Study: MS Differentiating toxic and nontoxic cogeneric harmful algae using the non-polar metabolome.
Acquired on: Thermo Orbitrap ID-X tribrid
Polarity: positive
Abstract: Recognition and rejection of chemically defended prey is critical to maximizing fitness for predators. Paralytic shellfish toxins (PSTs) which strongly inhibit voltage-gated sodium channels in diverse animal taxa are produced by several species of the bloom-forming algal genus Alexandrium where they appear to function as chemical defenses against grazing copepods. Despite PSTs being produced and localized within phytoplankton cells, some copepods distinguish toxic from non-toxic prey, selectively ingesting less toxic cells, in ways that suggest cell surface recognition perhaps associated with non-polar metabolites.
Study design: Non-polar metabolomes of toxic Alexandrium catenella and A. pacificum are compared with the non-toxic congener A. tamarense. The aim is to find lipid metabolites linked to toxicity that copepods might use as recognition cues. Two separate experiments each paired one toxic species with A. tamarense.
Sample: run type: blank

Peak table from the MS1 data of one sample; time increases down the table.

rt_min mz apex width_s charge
3.11 350.342 1.4e5 11 -
3.11 713.518 1.3e5 4 1
3.11 318.240 1.3e5 4 -
3.11 376.319 1.2e5 5 -
3.11 682.546 1.1e5 4 1
3.11 493.350 9.8e4 3 -
3.11 392.314 9.4e4 4 -
3.11 923.158 8.3e4 3 -
3.11 433.331 8.1e4 6 1
3.11 158.964 8.0e4 17 -
3.11 516.426 7.2e4 3 -
3.11 336.251 6.8e4 4 -
3.11 836.236 6.5e4 4 1
3.11 556.860 6.1e4 16 -
3.11 894.688 5.9e4 5 -
3.11 396.403 5.5e4 5 -
3.11 848.770 5.1e4 6 -
3.12 495.525 4.1e5 4 1
3.12 726.530 3.1e5 3 1
3.12 653.441 2.1e5 4 1
3.12 460.269 1.7e5 4 -
3.12 448.327 1.4e5 18 -
3.12 361.222 1.3e5 6 -
3.12 519.368 1.2e5 3 1
3.12 409.452 1.2e5 2 -
3.12 395.400 1.2e5 7 -
3.12 473.414 1.2e5 3 1
3.12 437.193 1.0e5 6 1
3.12 521.439 8.8e4 11 -
3.12 493.473 8.7e4 6 -
3.12 250.178 8.0e4 6 -
3.12 356.909 7.8e4 6 -
3.12 610.577 7.2e4 7 -
3.12 482.504 6.9e4 5 -
3.12 450.319 6.7e4 4 -
3.12 492.884 6.6e4 6 -
3.12 488.395 6.2e4 4 -
3.12 560.518 5.8e4 3 -
3.12 500.290 5.7e4 3 -
3.12 922.786 5.5e4 3 -
